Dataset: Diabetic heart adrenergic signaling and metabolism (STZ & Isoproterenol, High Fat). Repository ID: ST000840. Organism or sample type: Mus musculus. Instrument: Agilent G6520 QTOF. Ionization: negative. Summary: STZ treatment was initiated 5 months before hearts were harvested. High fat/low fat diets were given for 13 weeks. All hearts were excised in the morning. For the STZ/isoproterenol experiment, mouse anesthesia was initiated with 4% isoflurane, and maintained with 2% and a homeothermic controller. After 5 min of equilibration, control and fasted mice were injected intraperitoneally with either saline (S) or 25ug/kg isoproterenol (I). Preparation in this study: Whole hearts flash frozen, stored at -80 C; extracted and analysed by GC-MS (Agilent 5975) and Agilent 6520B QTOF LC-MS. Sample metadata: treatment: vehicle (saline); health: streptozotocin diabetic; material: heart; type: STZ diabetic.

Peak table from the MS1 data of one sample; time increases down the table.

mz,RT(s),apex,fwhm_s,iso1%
815.007,501,1.8e3,15,-
1033.531,501,1.4e3,19,45
288.968,501,1.2e3,24,-
940.014,501,1.2e3,18,-
881.548,502,4.4e3,32,48
408.138,502,1.8e3,21,-
211.126,502,1.5e3,14,-
912.547,503,3.7e3,87,42
329.231,503,1.3e3,13,-
789.016,503,1.1e3,25,-
1185.706,503,9.6e2,30,-
375.032,503,9.0e2,8,-
1065.024,503,8.8e2,15,-
916.568,503,8.2e2,33,-
786.484,503,7.8e2,15,-
180.029,504,3.7e3,9,-
284.259,504,1.1e3,21,-
418.989,504,1.1e3,16,-
908.565,504,1.0e3,28,-
958.576,504,9.5e2,13,-
895.523,505,8.9e2,27,-
1065.039,505,8.6e2,20,-
889.542,506,1.5e3,74,-
538.993,506,1.2e3,23,-
108.008,506,1.1e3,52,-
929.552,506,9.8e2,26,67
629.162,506,9.7e2,31,-
700.463,506,9.7e2,23,-
1044.049,506,8.9e2,29,-
536.993,507,3.5e3,25,-
787.017,507,2.3e3,48,-
184.091,507,1.1e3,18,-
701.462,507,9.2e2,21,45
917.573,507,9.0e2,25,52
660.143,507,8.7e2,22,-
592.350,508,1.5e3,37,-
391.275,508,1.3e3,19,33
937.987,508,1.2e3,62,-
390.160,508,1.0e3,13,-
699.460,509,2.0e3,26,-
